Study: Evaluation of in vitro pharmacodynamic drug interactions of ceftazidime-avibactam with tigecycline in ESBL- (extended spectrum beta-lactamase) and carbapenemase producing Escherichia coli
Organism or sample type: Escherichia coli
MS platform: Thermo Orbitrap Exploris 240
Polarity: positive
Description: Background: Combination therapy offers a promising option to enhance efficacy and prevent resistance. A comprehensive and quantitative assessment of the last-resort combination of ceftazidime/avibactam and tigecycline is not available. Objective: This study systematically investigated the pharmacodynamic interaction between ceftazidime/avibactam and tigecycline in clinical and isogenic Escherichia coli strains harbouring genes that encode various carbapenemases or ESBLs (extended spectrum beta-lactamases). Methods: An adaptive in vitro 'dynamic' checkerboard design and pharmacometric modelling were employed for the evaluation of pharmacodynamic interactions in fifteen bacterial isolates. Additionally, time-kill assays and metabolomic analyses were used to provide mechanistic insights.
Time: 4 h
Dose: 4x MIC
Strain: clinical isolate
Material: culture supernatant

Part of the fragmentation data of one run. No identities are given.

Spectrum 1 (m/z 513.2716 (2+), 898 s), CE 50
228.417 100
129.103 19
576.392 8
151.719 8
719.571 7
595.611 7
155.082 7
158.567 6
117.683 6
290.625 6
734.299 6
230.391 6
456.515 6

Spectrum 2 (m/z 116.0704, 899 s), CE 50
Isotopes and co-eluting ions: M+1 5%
70.065 100
116.070 20

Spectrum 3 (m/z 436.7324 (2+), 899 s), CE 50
129.102 100
228.404 52
331.210 48
101.071 45
446.242 38
228.433 36
143.082 29
175.120 27
139.884 24
95.529 23
377.256 23
551.133 23
227.676 22
119.522 22
100.130 21
103.367 21
114.342 20
703.609 20

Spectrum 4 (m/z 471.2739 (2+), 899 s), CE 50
228.416 100
129.102 20
173.128 15
225.388 15
282.758 14
186.748 13
118.347 12

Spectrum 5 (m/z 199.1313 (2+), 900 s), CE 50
86.096 100
228.406 89
110.071 85
84.081 60
156.077 45
69.069 21
72.081 21
242.135 18
121.778 17
64.649 16
122.093 15

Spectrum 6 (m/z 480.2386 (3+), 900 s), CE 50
228.417 100
350.269 9
161.215 8
543.509 8
589.186 7

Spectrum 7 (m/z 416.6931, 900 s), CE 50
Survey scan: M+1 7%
70.065 100
84.081 90
130.050 58
129.102 48
116.874 46
84.045 41
280.253 33

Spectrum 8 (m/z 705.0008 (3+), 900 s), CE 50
228.418 100
683.337 28
1516.612 17
1122.724 16
459.686 15

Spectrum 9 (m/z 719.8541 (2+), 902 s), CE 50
228.401 100
228.433 88
719.854 52
554.820 33
948.970 33
264.779 32
151.130 31
1039.275 31
184.335 29
718.003 29

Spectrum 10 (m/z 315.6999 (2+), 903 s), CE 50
84.081 100
228.417 71
72.081 35
70.065 18
345.252 11
121.515 11
129.103 10
80.575 10
394.361 10
502.302 9
80.186 9
79.955 9

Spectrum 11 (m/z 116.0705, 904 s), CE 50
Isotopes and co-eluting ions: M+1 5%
70.065 100
116.071 20

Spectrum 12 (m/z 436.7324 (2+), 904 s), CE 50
228.410 100
129.103 97
446.233 36
143.083 35
115.354 34
101.071 33
331.210 33
186.344 29
175.118 27
777.650 27
242.860 25
144.113 24

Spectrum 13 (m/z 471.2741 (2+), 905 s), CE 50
228.430 100
228.400 72
240.283 46
110.071 43
370.738 40
315.852 36

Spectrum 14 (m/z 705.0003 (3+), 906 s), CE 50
228.418 100
434.862 49
419.646 42
280.827 42
475.670 39

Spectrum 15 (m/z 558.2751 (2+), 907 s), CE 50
228.429 100
228.397 42
603.162 7
744.410 7
233.380 7
771.408 7
876.063 7
173.961 6

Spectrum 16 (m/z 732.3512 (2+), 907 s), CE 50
228.401 100
228.433 100
732.358 38
965.265 14
171.077 14
442.965 13
880.089 12
255.902 12
473.914 11

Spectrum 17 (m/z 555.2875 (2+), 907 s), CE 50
228.404 100
228.435 54
804.188 21
1022.270 20
305.166 19
202.532 19
176.709 16

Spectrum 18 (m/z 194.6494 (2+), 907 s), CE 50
84.081 100
228.430 61
228.399 33
86.096 29
70.065 17
132.268 16
111.163 15
93.043 14
73.582 13
77.767 12
100.173 11

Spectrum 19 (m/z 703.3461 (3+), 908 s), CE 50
228.407 100
703.343 82
228.437 71
479.324 51
817.840 35
1180.250 34
823.914 31
800.062 31
257.139 30

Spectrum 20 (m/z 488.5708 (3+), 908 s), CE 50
228.409 100
582.305 20
853.634 20
403.504 16

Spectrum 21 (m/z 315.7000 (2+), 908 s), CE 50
84.081 100
72.081 28
228.402 25
228.433 22
70.065 16
129.103 12
175.118 10
201.123 10
144.478 8
94.413 8
83.551 8
359.115 8
591.471 8
77.087 7

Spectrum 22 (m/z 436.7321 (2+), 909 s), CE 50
228.419 100
648.002 60
420.044 59
103.993 58
449.802 55
139.361 54

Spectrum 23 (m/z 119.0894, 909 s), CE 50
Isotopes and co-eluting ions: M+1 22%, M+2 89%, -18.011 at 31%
73.084 100
98.018 63
103.054 60
72.081 58

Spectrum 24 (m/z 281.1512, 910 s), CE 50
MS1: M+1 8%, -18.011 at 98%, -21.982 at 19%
134.081 100
115.846 47
168.974 46
126.037 41

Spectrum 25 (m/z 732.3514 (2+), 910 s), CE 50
228.431 100
228.399 68
582.298 47
732.359 30
171.076 22

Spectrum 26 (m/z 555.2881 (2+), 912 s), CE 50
228.426 100
228.395 23
463.383 13
555.286 13
381.272 12
1021.204 11
754.417 11

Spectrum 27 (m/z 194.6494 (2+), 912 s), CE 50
84.081 100
86.096 46
129.102 15
70.065 11
130.087 11
228.403 10
228.432 9
360.719 6
106.349 5
158.493 5
119.584 5
101.108 5
56.803 5
82.115 4

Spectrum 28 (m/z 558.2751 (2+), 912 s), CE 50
228.410 100
228.441 16
129.102 10
331.216 10
1056.738 9
993.363 8
320.812 8

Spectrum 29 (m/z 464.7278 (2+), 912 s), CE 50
228.418 100
129.102 17
322.020 17
161.958 16
371.696 16
101.706 14
557.211 14
825.305 14

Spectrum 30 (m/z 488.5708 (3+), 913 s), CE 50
228.417 100
219.419 19
152.962 16
714.030 15

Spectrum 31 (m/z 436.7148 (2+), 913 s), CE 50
228.412 100
682.649 11
128.396 11
497.152 10
373.405 10
207.127 10
380.013 10

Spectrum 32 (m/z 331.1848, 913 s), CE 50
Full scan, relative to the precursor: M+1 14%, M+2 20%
70.065 100
128.071 91
71.038 66
184.059 65
97.998 62
84.081 59

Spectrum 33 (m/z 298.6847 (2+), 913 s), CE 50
228.417 100
70.065 36
444.649 5
65.602 5
152.192 4

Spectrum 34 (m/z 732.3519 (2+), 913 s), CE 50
228.401 100
228.456 43
163.347 28
469.713 26
852.629 26
189.334 25
373.484 24

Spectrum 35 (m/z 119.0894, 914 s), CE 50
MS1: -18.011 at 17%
48.666 100
66.104 98
52.926 96
41.631 83

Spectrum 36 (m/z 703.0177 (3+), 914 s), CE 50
228.416 100
228.363 21
228.492 18
744.288 15

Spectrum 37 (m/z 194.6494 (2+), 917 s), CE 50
84.081 100
228.419 48
86.096 41
129.102 11
141.045 9
60.946 9
85.084 8
78.873 8
54.410 7
373.232 7
127.834 7
65.530 7

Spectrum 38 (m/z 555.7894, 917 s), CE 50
228.417 100
70.065 87
68.873 14
76.261 13
176.317 13
61.250 11
128.353 11
67.358 11

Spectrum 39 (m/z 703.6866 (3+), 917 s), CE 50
228.401 100
228.434 94
1746.172 11
1166.250 11
1169.506 10
611.278 9
316.483 9
322.736 8

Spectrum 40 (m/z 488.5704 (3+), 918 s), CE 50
228.410 100
639.813 42
595.081 35
625.558 34

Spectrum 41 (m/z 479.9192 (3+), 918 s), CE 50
228.401 100
228.434 77
191.050 29
1361.692 28
826.386 27
225.148 26
157.623 26
405.396 24
295.990 23

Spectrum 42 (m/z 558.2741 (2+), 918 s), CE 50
228.432 100
228.400 73
129.102 27
127.086 19
141.197 18
372.709 18
386.200 17
472.055 15
610.807 15

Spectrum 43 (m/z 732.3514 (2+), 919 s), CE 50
228.408 100
732.352 35
582.302 24
228.439 20
171.077 16
189.287 14
216.907 13
450.018 12
198.198 11
226.996 10

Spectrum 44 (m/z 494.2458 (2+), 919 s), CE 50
228.402 100
228.434 85
129.103 27
129.065 19
507.156 18
730.378 17
650.759 17
322.618 14
123.562 13

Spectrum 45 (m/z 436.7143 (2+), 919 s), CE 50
228.406 100
228.438 43
397.535 14
124.392 13
821.733 12
184.355 12
134.798 11

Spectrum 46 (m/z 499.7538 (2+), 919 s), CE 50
228.405 100
228.436 46
127.087 30
311.798 24
120.163 23
557.652 21
150.157 19

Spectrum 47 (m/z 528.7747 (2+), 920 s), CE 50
228.417 100
228.445 28
129.102 25
993.208 21

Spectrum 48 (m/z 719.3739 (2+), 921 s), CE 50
228.417 100
526.919 14
194.528 14
385.009 13
189.066 13
240.848 12
249.950 12
169.095 11

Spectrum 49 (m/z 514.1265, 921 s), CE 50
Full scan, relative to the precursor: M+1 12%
228.412 100
70.065 31
84.081 16
62.388 16
277.322 15
55.784 15
76.653 14
224.294 14

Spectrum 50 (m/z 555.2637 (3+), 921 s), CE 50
228.417 100
1068.745 5
1556.413 5
1067.656 4

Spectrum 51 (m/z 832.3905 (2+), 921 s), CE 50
228.441 100
228.388 92
832.397 72
1184.752 33
256.005 29
782.303 28
228.324 27
193.526 25
185.740 24
